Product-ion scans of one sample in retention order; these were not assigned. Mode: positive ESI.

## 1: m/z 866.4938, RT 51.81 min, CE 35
Intense (above 50% of base peak) at m/z 808.6341	684.4333	567.3746	822.3439	344.3824	626.2757	693.6346.
Moderate (10-50%) at m/z 848.8149	820.8166	703.3088.

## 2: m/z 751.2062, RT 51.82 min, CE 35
Intense (above 50% of base peak) at m/z 519.1507	271.0646.
Faint (below 10%) at m/z 433.1812	503.2553	475.1368	665.2952.

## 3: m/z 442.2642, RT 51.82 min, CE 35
Intense (above 50% of base peak) at m/z 294.9590	292.8073.
Moderate (10-50%) at m/z 258.9339	262.7849	423.7640.
Faint (below 10%) at m/z 163.0241	258.0950	133.0312	240.9676	277.0385.

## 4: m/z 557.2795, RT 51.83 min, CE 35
Intense (above 50% of base peak) at m/z 392.1526	410.3333	538.4289	313.1647	511.3189	539.4341.
Moderate (10-50%) at m/z 245.1281	412.1555	287.0202	217.2238.

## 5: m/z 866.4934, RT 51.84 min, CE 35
Intense (above 50% of base peak) at m/z 822.6054	418.2163.
Moderate (10-50%) at m/z 848.4877	314.0687	838.5573	833.3177	600.4041	603.5225	677.3393	410.0789.

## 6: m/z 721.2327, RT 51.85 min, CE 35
Intense (above 50% of base peak) at m/z 271.0964.
Moderate (10-50%) at m/z 433.0579	559.3381.

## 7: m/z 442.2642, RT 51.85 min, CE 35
Intense (above 50% of base peak) at m/z 295.0513	424.7605	292.8805.
Moderate (10-50%) at m/z 258.9102	423.8710	294.3474.
Faint (below 10%) at m/z 292.0916	162.9419	241.0753	132.9723.

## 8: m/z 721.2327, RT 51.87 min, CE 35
Intense (above 50% of base peak) at m/z 271.0851.
Moderate (10-50%) at m/z 433.1658.
Faint (below 10%) at m/z 559.3115.

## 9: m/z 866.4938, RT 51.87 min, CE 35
Intense (above 50% of base peak) at m/z 834.4078.
Moderate (10-50%) at m/z 848.5939	831.8500	822.9979	343.0682	687.1363	704.1228	821.3240	512.5746	737.3793.

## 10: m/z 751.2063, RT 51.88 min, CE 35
Intense (above 50% of base peak) at m/z 519.1742	271.0580.
Faint (below 10%) at m/z 503.2905	433.1462	475.1653.

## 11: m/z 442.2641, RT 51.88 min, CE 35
Intense (above 50% of base peak) at m/z 295.0175.
Moderate (10-50%) at m/z 292.9462	258.9480.
Faint (below 10%) at m/z 423.4215	292.2388	258.1710	162.9947	133.0170	241.1188	145.0449.

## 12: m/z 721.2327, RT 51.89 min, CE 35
Intense (above 50% of base peak) at m/z 271.0660.
Moderate (10-50%) at m/z 433.1417.
Faint (below 10%) at m/z 559.3607.

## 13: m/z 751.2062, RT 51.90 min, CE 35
Intense (above 50% of base peak) at m/z 519.1473	271.0593.
Faint (below 10%) at m/z 503.2713	433.1760	475.2203	313.1854.

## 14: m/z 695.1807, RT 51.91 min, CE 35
Intense (above 50% of base peak) at m/z 315.1440.
Moderate (10-50%) at m/z 563.2659.
Faint (below 10%) at m/z 609.1873	299.1341	477.1516	519.1622	300.1896.

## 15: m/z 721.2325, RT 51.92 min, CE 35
Intense (above 50% of base peak) at m/z 271.1130.
Moderate (10-50%) at m/z 433.1334.
Faint (below 10%) at m/z 559.3400.

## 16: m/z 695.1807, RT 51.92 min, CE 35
Intense (above 50% of base peak) at m/z 315.1306.
Moderate (10-50%) at m/z 563.2017.
Faint (below 10%) at m/z 299.1205	609.2215	519.1598	477.0986	300.1921.

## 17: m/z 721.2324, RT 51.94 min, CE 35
Intense (above 50% of base peak) at m/z 271.0672.
Moderate (10-50%) at m/z 433.1331.
Faint (below 10%) at m/z 559.3095.

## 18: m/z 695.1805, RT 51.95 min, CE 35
Intense (above 50% of base peak) at m/z 315.1489.
Moderate (10-50%) at m/z 563.1740.
Faint (below 10%) at m/z 609.1469	299.1246	477.1171	519.2726.

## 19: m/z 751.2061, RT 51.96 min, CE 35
Intense (above 50% of base peak) at m/z 519.1309	271.0896.
Moderate (10-50%) at m/z 503.3152.
Faint (below 10%) at m/z 433.1705	475.1280	313.1477.

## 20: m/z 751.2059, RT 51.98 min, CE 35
Intense (above 50% of base peak) at m/z 271.1165	519.1418.
Moderate (10-50%) at m/z 503.2977.
Faint (below 10%) at m/z 433.0599	313.1399	475.1276.

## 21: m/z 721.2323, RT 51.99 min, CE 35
Intense (above 50% of base peak) at m/z 271.0578.
Moderate (10-50%) at m/z 433.1108.
Faint (below 10%) at m/z 559.3503.

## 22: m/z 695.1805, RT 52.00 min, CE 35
Intense (above 50% of base peak) at m/z 315.1195.
Moderate (10-50%) at m/z 563.1411.
Faint (below 10%) at m/z 609.2090	299.1437	477.0900	519.2476.

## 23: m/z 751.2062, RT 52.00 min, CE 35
Intense (above 50% of base peak) at m/z 519.1552	271.0892.
Moderate (10-50%) at m/z 503.2736.
Faint (below 10%) at m/z 433.1677	313.1974	485.2627	733.0016	475.2823.

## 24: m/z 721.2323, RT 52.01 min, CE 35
Intense (above 50% of base peak) at m/z 271.0454.
Moderate (10-50%) at m/z 433.0739	272.0658	434.1321	559.2885.
Faint (below 10%) at m/z 560.2621	703.4084.

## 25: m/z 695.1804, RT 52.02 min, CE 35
Intense (above 50% of base peak) at m/z 315.1390.
Moderate (10-50%) at m/z 563.1724.
Faint (below 10%) at m/z 609.1845	299.2094	477.1979	519.2791.

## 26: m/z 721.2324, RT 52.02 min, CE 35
Intense (above 50% of base peak) at m/z 271.0852.
Moderate (10-50%) at m/z 433.0558.
Faint (below 10%) at m/z 559.4072.

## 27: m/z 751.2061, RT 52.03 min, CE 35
Intense (above 50% of base peak) at m/z 519.2110	271.0667.
Moderate (10-50%) at m/z 503.2225.
Faint (below 10%) at m/z 433.0966	313.2245	733.0157.

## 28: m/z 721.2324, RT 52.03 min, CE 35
Intense (above 50% of base peak) at m/z 271.0471.
Moderate (10-50%) at m/z 433.1183	272.1126	559.2144.
Faint (below 10%) at m/z 434.0963	560.2932	703.2373.

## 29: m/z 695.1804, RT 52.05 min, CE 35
Intense (above 50% of base peak) at m/z 315.1443.
Moderate (10-50%) at m/z 563.2172.
Faint (below 10%) at m/z 609.1548	299.1487	477.2400	519.1705.

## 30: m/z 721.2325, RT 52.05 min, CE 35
Intense (above 50% of base peak) at m/z 271.0974.
Moderate (10-50%) at m/z 433.0978.
Faint (below 10%) at m/z 559.3456.

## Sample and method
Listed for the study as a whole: Petroselinum crispum, blank sample
Acquired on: LTQ-FT (Thermo Fisher Scientific)
This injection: tissue: shoot; cultivar: Paramount; treatment: cultivation shelf grown; organism: Petroselinum crispum
Study: LC-MS analysis of parsley
Accession: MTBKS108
